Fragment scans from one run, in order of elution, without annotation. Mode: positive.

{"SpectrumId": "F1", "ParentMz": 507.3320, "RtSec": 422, "peaks": [[507.329,100],[184.073,54],[104.105,30],[461.265,12],[462.268,7],[124.995,7],[341.303,7],[195.002,6],[86.091,6],[196.021,3],[342.304,3],[181.023,3],[185.069,3],[171.062,3],[240.096,3],[133.080,3],[232.101,3],[213.954,2],[382.301,2],[337.206,2],[166.055,2],[120.959,2],[125.998,2],[104.080,2],[421.225,2],[163.011,2],[443.295,2],[139.120,2]]}

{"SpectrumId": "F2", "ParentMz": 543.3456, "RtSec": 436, "peaks": [[487.279,100],[104.108,32],[341.307,21],[146.982,15],[299.065,9],[506.361,8],[184.073,8],[216.980,6],[488.283,5],[300.065,5],[301.061,4],[198.968,3],[281.058,3],[86.097,3],[133.092,2],[477.225,2],[228.977,2],[342.309,2],[459.226,2],[506.294,2],[465.228,2]]}

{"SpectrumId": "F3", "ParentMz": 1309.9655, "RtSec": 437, "peaks": [[184.071,100],[524.371,36],[786.606,28],[787.606,12],[525.376,9],[185.073,9],[1309.975,8],[788.612,7],[104.103,6],[546.353,3],[782.565,3]]}

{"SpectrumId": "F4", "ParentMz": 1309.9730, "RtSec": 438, "peaks": [[184.074,100],[524.375,34],[786.603,17],[525.370,10],[1309.988,9],[787.602,9],[104.111,7],[546.348,6],[788.605,5],[185.079,4],[809.591,4],[786.522,4],[808.590,4],[783.577,3],[782.559,3],[524.307,3],[600.501,3],[146.981,3],[198.085,3],[525.324,2],[538.393,2],[86.093,2],[833.605,2],[506.372,2],[782.479,2],[599.516,2]]}

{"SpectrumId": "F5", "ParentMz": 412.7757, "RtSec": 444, "peaks": [[337.204,100],[319.193,38],[184.071,23],[163.017,22],[341.227,22],[125.002,18],[338.207,17],[339.227,14],[86.087,10],[216.979,9],[359.244,8],[320.195,8],[136.998,7],[181.025,7],[355.221,6],[257.109,6],[162.943,6],[257.082,6],[319.232,6],[337.086,6],[319.068,5],[80.972,5],[121.104,5],[342.232,5],[311.281,5],[360.260,5]]}

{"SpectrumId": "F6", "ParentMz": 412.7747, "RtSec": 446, "peaks": [[337.201,100],[319.192,39],[184.073,29],[163.014,26],[338.206,21],[339.216,17],[341.232,15],[181.026,13],[124.997,12],[198.964,10],[320.188,9],[359.241,9],[355.214,8],[86.095,8],[337.087,7],[185.009,6],[216.973,6],[161.121,5],[107.066,5],[321.206,5],[166.057,5],[341.182,4],[119.087,4],[185.069,4]]}

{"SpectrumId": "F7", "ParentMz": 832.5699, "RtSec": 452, "peaks": [[184.070,100],[146.979,27],[649.508,20],[773.500,15],[650.512,15],[832.574,13],[651.529,9],[774.514,9],[775.510,5],[147.098,4],[341.298,4],[103.072,3],[628.525,3],[627.528,3],[652.517,3],[629.540,3],[124.996,3],[133.084,3],[191.129,3],[101.059,3],[652.590,2],[776.582,2],[143.104,2],[775.466,2],[342.298,2],[776.514,2],[506.366,2],[249.165,2]]}

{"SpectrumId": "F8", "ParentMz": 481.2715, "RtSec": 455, "peaks": [[481.270,100],[225.045,17],[223.059,14],[299.058,13],[184.069,11],[479.243,10],[300.060,9],[355.064,8],[226.049,7],[356.083,6],[227.047,6],[95.083,6],[207.027,5],[163.011,5],[109.098,5],[160.057,5],[281.052,5],[285.007,5],[209.018,4]]}

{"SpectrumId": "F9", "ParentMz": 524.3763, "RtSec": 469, "peaks": [[184.070,100],[104.105,23],[405.206,23],[411.195,13],[313.272,11],[185.076,10],[521.300,8],[407.208,8],[105.111,7],[249.042,7],[341.307,7],[241.021,6],[339.268,6],[258.104,6],[402.211,6],[208.989,6],[406.206,6],[275.132,5],[211.087,5],[237.118,5],[133.078,5],[318.175,5],[409.177,5],[373.229,5],[311.171,4],[522.341,4]]}

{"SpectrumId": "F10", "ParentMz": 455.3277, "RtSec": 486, "peaks": [[455.329,100],[184.066,14],[163.011,8],[283.260,6],[137.093,6],[176.980,5],[179.187,5]]}

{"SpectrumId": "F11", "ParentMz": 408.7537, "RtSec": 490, "peaks": [[184.071,100],[124.997,22],[264.265,18],[262.249,10],[86.095,8],[98.982,7],[265.272,6],[187.006,6],[163.008,6],[189.003,6],[191.004,6],[174.984,5],[185.077,5],[185.006,5],[132.991,5],[211.083,5],[263.250,4],[337.182,4],[171.029,4],[181.034,4],[184.024,4],[104.104,4],[209.087,3],[156.992,3],[258.019,3],[203.016,3],[142.997,3],[165.019,3],[240.100,3],[139.005,3],[170.993,3],[153.007,3],[284.009,3],[335.164,3],[199.010,3],[172.987,3]]}

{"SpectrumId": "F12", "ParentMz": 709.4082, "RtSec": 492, "peaks": [[709.406,100],[707.391,37],[184.068,25],[133.085,7],[529.386,6],[147.045,6],[101.057,6],[191.127,6],[653.341,5],[147.095,5],[315.175,4],[121.100,4]]}

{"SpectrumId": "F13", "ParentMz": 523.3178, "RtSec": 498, "peaks": [[184.072,100],[467.262,69],[521.306,31],[104.106,18],[185.082,14],[468.261,14],[203.015,11],[193.157,10],[394.196,10],[111.042,10],[343.260,10],[253.132,9],[465.243,8],[224.070,8],[101.056,8],[227.147,7],[264.895,7],[122.068,7]]}

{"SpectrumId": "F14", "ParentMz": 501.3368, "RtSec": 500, "peaks": [[195.063,100],[223.056,75],[167.068,65],[179.030,57],[221.043,48],[151.073,39],[213.072,35],[241.069,35],[149.058,33],[169.044,29],[197.079,22],[169.082,17],[121.062,13],[165.087,13],[499.297,12],[196.064,11],[179.065,11],[123.078,10],[193.047,9],[224.061,9],[140.066,9],[222.044,8],[223.127,8],[151.038,8],[168.068,8],[141.051,8],[242.077,7],[251.125,7],[170.050,6],[177.054,6],[194.975,5],[443.232,5],[239.050,5],[279.117,5],[297.128,4],[150.063,4]]}

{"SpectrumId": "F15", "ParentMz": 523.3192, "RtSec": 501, "peaks": [[521.301,100],[523.317,79],[465.242,17],[184.071,15],[467.255,9],[466.243,5],[468.249,3],[521.195,2],[409.189,2],[124.993,2],[391.162,2]]}

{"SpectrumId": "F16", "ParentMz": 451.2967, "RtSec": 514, "peaks": [[451.295,100],[184.071,15],[173.090,8],[339.176,7],[222.069,5],[177.000,5],[416.333,5],[199.030,5]]}

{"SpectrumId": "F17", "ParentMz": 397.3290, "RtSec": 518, "peaks": [[184.073,100],[124.997,18],[262.249,12],[339.212,12],[263.260,10],[185.080,9],[264.266,8],[265.277,5]]}

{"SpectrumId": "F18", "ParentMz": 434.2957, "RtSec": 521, "peaks": [[184.070,100],[262.247,24],[264.261,13],[163.013,9],[185.071,7],[144.038,7],[177.008,7],[124.992,7],[157.012,7],[183.030,6],[140.983,6],[167.029,6],[181.030,6],[275.994,6],[263.254,5],[171.028,5],[145.009,5],[257.996,5],[419.266,5],[216.982,5],[274.983,5],[160.034,5],[176.018,5],[234.069,4],[155.002,4],[181.051,4],[232.926,4],[264.086,4],[179.027,4],[198.997,4],[308.142,4],[400.137,4],[104.105,4],[207.028,4],[210.991,4]]}

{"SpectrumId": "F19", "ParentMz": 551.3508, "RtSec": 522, "peaks": [[551.353,100],[549.339,11],[495.293,6],[165.083,6],[216.971,3],[497.296,3],[303.007,3],[101.059,2]]}

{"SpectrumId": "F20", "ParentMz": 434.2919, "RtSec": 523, "peaks": [[184.071,100],[185.072,23],[264.268,23],[124.995,19],[163.015,18],[167.034,12],[175.005,11],[189.007,10],[183.026,9],[121.098,9],[219.070,9],[144.045,9],[262.251,9],[229.033,8],[169.023,8],[185.010,8],[265.274,7],[218.985,7],[272.983,7],[273.994,7],[260.230,7],[166.044,6],[166.019,6],[120.084,6],[213.034,6],[263.253,6],[171.028,6],[301.026,6],[160.037,6],[236.978,6],[334.160,5],[197.039,5],[210.004,5],[230.089,5],[251.001,5],[290.122,5]]}

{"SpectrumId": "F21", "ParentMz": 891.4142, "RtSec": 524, "peaks": [[891.417,100],[184.072,16],[147.045,9],[627.527,7],[629.540,7],[133.086,6],[191.073,5],[341.305,5],[628.524,4],[189.091,4],[283.994,4],[185.076,3],[342.307,3],[605.546,3],[305.977,3],[129.087,3],[149.046,3],[133.072,3],[148.048,3],[504.372,3],[285.985,3],[265.086,2],[151.038,2],[331.169,2],[117.054,2],[533.325,2],[191.049,2],[87.040,2],[301.052,2],[502.327,2],[631.561,2],[279.112,2],[266.998,2],[249.166,2],[267.272,2],[554.274,2]]}

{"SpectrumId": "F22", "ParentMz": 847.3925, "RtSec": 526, "peaks": [[184.071,100],[847.395,23],[147.043,5],[189.088,2],[785.561,2],[191.073,2]]}

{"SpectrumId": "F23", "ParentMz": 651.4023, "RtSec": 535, "peaks": [[651.403,100],[184.072,20],[649.388,15],[595.336,8],[185.080,3],[596.345,3],[521.269,2],[185.005,2],[337.159,2],[593.325,2],[522.263,2],[297.057,2]]}

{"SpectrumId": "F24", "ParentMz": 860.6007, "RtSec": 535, "peaks": [[262.250,100],[184.071,56],[518.486,24],[263.254,19],[283.995,18],[146.980,16],[280.263,15],[519.494,15],[264.266,11],[675.518,8],[250.249,8],[267.999,8],[603.533,7],[500.475,7],[501.490,5],[147.046,5],[676.535,5],[843.599,5],[262.206,4],[577.506,4],[189.096,4],[251.249,4],[858.623,4],[489.472,3],[799.497,3],[504.341,3],[282.270,3],[551.306,3],[246.154,3],[252.261,3],[283.016,3],[313.269,3],[322.006,3],[265.988,3],[325.067,3],[393.213,3]]}

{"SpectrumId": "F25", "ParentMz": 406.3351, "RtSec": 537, "peaks": [[184.070,100],[262.251,21],[264.265,20],[124.999,9],[185.073,5],[186.077,4],[265.266,3],[263.258,2],[86.094,2],[104.105,2]]}

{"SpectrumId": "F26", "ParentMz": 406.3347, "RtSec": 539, "peaks": [[184.071,100],[262.248,22],[264.265,20],[124.998,10],[263.253,7],[185.074,5],[265.275,3],[86.094,2],[174.985,2],[93.061,2],[96.081,2],[185.012,2],[107.081,2]]}

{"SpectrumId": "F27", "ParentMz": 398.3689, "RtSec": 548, "peaks": [[184.071,100],[262.249,22],[264.268,18],[124.997,15],[95.087,11],[321.309,11],[121.100,10],[303.302,7],[185.075,7],[163.142,7],[135.114,7],[263.253,6],[123.109,5],[137.131,5],[156.142,5],[111.081,5],[322.317,5],[143.126,4],[338.339,4],[128.103,4]]}

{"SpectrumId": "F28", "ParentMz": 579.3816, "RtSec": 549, "peaks": [[165.089,100],[579.378,50],[467.258,12],[577.366,9],[465.241,6],[151.106,5],[166.094,4],[523.318,4],[468.259,4],[109.100,3],[466.253,3],[167.093,2],[577.485,2]]}

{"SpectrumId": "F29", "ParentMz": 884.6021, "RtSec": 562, "peaks": [[884.609,100],[184.071,51],[305.978,39],[283.995,34],[283.017,18],[627.539,18],[147.044,16],[268.001,11],[882.511,10],[133.082,10],[189.094,10],[341.299,10],[191.075,9],[285.004,8],[603.534,8],[627.461,6],[307.977,6],[628.524,6],[306.984,6],[147.114,6],[266.998,6],[145.063,6],[265.978,6],[185.074,5],[602.580,5],[605.539,4],[281.007,4],[221.140,4],[177.105,4],[117.074,4],[525.272,4],[250.077,4],[322.007,4],[304.988,4],[157.104,4]]}

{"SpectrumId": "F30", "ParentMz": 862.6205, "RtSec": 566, "peaks": [[264.266,100],[184.071,64],[520.507,43],[265.268,25],[252.266,14],[283.997,14],[502.493,13],[603.539,13],[521.507,11],[147.045,8],[282.272,8],[604.535,8],[145.066,6],[844.603,6],[845.619,5],[481.263,5],[146.980,5],[266.282,5],[185.074,5],[177.110,5],[189.090,4],[522.506,4],[605.543,4],[268.000,4],[613.342,4],[193.069,4],[131.068,4],[299.054,4],[256.274,4],[264.206,4],[123.113,4],[283.181,3],[225.043,3],[490.496,3],[191.074,3],[281.065,3]]}

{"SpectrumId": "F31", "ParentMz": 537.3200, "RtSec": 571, "peaks": [[253.039,100],[309.103,87],[365.164,81],[282.275,50],[283.282,21],[366.169,17],[254.046,15],[310.105,15],[499.269,15],[264.266,15],[281.292,9],[177.011,8],[497.263,8],[422.224,8],[421.217,6],[309.065,6],[265.266,5],[147.109,5],[256.262,5],[97.101,5],[271.034,5],[282.206,4],[363.166,4],[315.266,4]]}

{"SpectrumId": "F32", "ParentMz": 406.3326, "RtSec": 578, "peaks": [[184.070,100],[262.253,25],[264.265,15],[265.266,6],[263.256,5],[166.065,4],[185.072,3],[124.996,3]]}

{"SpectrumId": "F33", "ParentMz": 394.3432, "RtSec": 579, "peaks": [[394.343,100],[134.094,17],[184.072,13],[323.252,4],[322.252,4],[262.252,3],[236.229,2],[135.099,2],[185.076,2],[125.002,2],[264.276,2],[265.267,1],[355.258,1],[185.055,1],[165.051,1],[107.049,1]]}

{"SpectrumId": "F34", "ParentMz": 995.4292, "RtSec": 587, "peaks": [[995.426,100],[189.091,13],[147.045,10],[133.082,8],[191.076,6],[145.067,5],[249.080,5],[149.040,4],[189.065,4],[177.112,4],[301.059,4]]}

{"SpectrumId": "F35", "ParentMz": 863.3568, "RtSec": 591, "peaks": [[863.353,100],[147.044,34],[184.071,23],[191.073,10],[189.089,8],[355.063,8],[268.002,8],[283.993,7],[225.046,6],[249.072,6],[145.066,5],[578.506,5],[148.050,5],[299.059,5],[210.113,5],[525.280,4],[520.517,4],[264.268,4],[133.084,4],[286.017,4],[749.484,4],[235.095,4],[271.992,4]]}

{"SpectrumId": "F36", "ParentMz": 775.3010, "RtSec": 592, "peaks": [[184.071,100],[775.299,29],[185.072,8]]}

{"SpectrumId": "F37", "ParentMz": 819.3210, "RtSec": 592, "peaks": [[184.071,100],[819.327,30],[185.075,11],[147.045,4],[186.074,3],[146.980,3],[299.058,3],[189.097,3]]}

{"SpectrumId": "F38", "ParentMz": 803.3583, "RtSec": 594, "peaks": [[184.071,100],[803.358,21],[185.072,15],[147.043,14],[195.049,5],[133.082,5],[191.087,5],[299.053,4],[149.040,4],[225.039,4],[145.064,4],[189.090,4],[375.202,4],[301.048,3],[122.059,3],[124.994,3],[191.068,3],[183.211,3],[569.311,3]]}

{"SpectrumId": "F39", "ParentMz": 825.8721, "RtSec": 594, "peaks": [[184.071,100],[825.876,13],[147.044,10],[185.073,9],[177.111,5],[146.978,4],[191.070,4],[117.089,3],[195.053,3],[145.063,3],[239.092,3],[299.060,3],[188.102,3],[104.103,3],[133.088,2],[225.041,2],[177.036,2],[355.061,2]]}

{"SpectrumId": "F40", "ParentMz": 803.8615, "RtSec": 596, "peaks": [[184.071,100],[147.047,23],[185.072,18],[803.868,14],[355.059,9],[191.070,8],[124.996,6],[300.057,6],[86.099,6],[189.090,6],[149.041,5],[146.977,5],[624.561,5],[749.548,5],[147.018,5],[186.068,5],[196.053,5],[502.328,4],[203.109,4],[603.528,4]]}

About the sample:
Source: Homo sapiens
Acquired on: maXis
Material: plasma
Data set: S aureus infection biomarkers
